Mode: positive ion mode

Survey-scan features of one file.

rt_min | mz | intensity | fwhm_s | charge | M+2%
15.04 | 565.511 | 2.6e1 | 10 | - | -
15.04 | 991.451 | 6.6e1 | 5 | - | -
15.04 | 582.184 | 3.7e1 | 7 | - | -
15.04 | 245.871 | 3.4e1 | 6 | - | -
15.04 | 598.412 | 3.1e1 | 8 | - | -
15.04 | 167.985 | 1.8e1 | 6 | - | -
15.05 | 609.219 | 8.4e1 | 3 | - | -
15.05 | 594.540 | 4.0e1 | 4 | - | -
15.05 | 510.457 | 3.9e1 | 12 | - | -
15.05 | 682.102 | 3.3e1 | 5 | - | -
15.05 | 1013.440 | 3.2e1 | 11 | - | -
15.05 | 648.590 | 3.0e1 | 8 | - | -
15.05 | 239.229 | 3.0e1 | 8 | - | -
15.05 | 138.982 | 2.7e1 | 8 | - | -
15.05 | 684.102 | 2.5e1 | 6 | - | -
15.05 | 603.368 | 2.5e1 | 4 | - | -
15.05 | 117.965 | 2.1e1 | 4 | - | -
15.05 | 573.466 | 1.7e1 | 11 | - | -
15.05 | 286.894 | 1.7e1 | 3 | - | -
15.06 | 730.463 | 3.6e1 | 4 | - | -
15.06 | 634.574 | 3.0e1 | 4 | - | -
15.06 | 480.421 | 2.8e1 | 5 | - | -
15.07 | 636.583 | 2.9e1 | 5 | - | -
15.07 | 767.394 | 2.9e1 | 6 | - | -
15.07 | 678.628 | 2.5e1 | 5 | - | -
15.07 | 484.450 | 2.4e1 | 11 | - | -
15.07 | 628.527 | 2.0e1 | 8 | - | -
15.07 | 605.531 | 1.7e1 | 5 | - | -
15.07 | 631.535 | 1.5e1 | 8 | - | -
15.07 | 292.606 | 1.5e1 | 6 | - | -
15.08 | 526.487 | 2.8e1 | 4 | - | -
15.09 | 115.969 | 6.7e1 | 31 | - | -
15.09 | 540.499 | 3.1e1 | 6 | - | -
15.09 | 581.540 | 1.5e1 | 4 | - | -
15.09 | 529.208 | 5.4e1 | 9 | - | -
15.09 | 578.512 | 3.5e1 | 8 | - | -
15.09 | 674.593 | 2.5e1 | 4 | - | -
15.09 | 244.873 | 1.6e1 | 5 | - | -
15.10 | 542.176 | 4.9e1 | 7 | - | -
15.10 | 579.527 | 2.7e1 | 3 | - | -
15.10 | 549.488 | 2.2e1 | 2 | - | -
15.10 | 509.456 | 1.9e1 | 7 | - | -
15.10 | 664.618 | 1.7e1 | 5 | - | -
15.10 | 450.245 | 1.6e1 | 5 | - | -
15.11 | 284.900 | 4.9e1 | 6 | - | -
15.11 | 522.464 | 4.3e1 | 13 | - | -
15.11 | 291.252 | 4.1e1 | 4 | - | -
15.11 | 618.545 | 3.9e1 | 12 | - | -
15.11 | 559.341 | 3.8e1 | 6 | - | -
15.11 | 976.463 | 2.4e1 | 7 | - | -
15.11 | 256.900 | 1.8e1 | 6 | - | -
15.11 | 545.173 | 1.5e1 | 4 | - | -
15.12 | 604.530 | 3.6e1 | 4 | - | -
15.12 | 510.357 | 3.3e1 | 4 | - | -
15.12 | 505.216 | 3.0e1 | 8 | - | -
15.12 | 520.441 | 2.8e1 | 4 | - | -
15.12 | 609.145 | 2.8e1 | 4 | - | -
15.12 | 484.462 | 2.5e1 | 5 | - | -
15.12 | 185.984 | 1.5e1 | 4 | - | -
15.13 | 608.563 | 3.7e1 | 7 | - | -
15.13 | 114.018 | 3.0e1 | 19 | - | -
15.13 | 646.564 | 2.9e1 | 9 | - | -
15.13 | 614.516 | 1.7e1 | 6 | - | -
15.13 | 602.151 | 1.4e1 | 4 | - | -
15.14 | 165.990 | 4.8e1 | 4 | - | -
15.14 | 142.991 | 4.7e1 | 5 | - | -
15.14 | 576.508 | 4.2e1 | 7 | - | -
15.14 | 582.195 | 3.2e1 | 6 | - | -
15.14 | 100.961 | 2.7e1 | 12 | - | -
15.14 | 621.569 | 2.3e1 | 5 | - | -
15.14 | 633.548 | 1.9e1 | 4 | - | -
15.14 | 586.478 | 1.5e1 | 7 | - | -
15.15 | 560.474 | 3.3e1 | 7 | - | -
15.15 | 969.484 | 2.7e1 | 5 | - | -
15.15 | 117.967 | 2.5e1 | 7 | - | -
15.15 | 539.484 | 2.1e1 | 5 | - | -
15.15 | 553.511 | 1.9e1 | 5 | - | -
15.15 | 337.248 | 1.9e1 | 5 | - | -
15.15 | 101.968 | 1.9e1 | 10 | - | -
15.15 | 314.262 | 7.4e1 | 5 | - | -
15.15 | 182.961 | 6.3e1 | 12 | - | -
15.15 | 145.959 | 5.0e1 | 4 | - | -
15.15 | 568.528 | 3.4e1 | 4 | - | -
15.15 | 554.528 | 3.3e1 | 3 | - | -
15.15 | 927.150 | 1.8e1 | 4 | - | -
15.16 | 508.449 | 4.8e1 | 4 | - | -
15.16 | 650.604 | 3.4e1 | 3 | - | -
15.16 | 103.962 | 1.5e1 | 9 | - | -
15.17 | 524.474 | 4.7e1 | 12 | - | -
15.17 | 223.986 | 4.4e1 | 9 | - | -
15.17 | 381.187 | 3.8e1 | 4 | - | -
15.17 | 620.562 | 3.8e1 | 18 | - | -
15.17 | 571.425 | 2.1e1 | 5 | - | -
15.17 | 718.651 | 2.0e1 | 3 | - | -
15.17 | 694.653 | 1.9e1 | 4 | - | -
15.17 | 102.512 | 1.5e1 | 10 | - | -
15.18 | 658.578 | 2.4e1 | 9 | - | -
15.18 | 480.421 | 2.2e1 | 3 | - | -
15.18 | 541.500 | 1.9e1 | 4 | - | -
15.18 | 698.598 | 1.7e1 | 4 | - | -
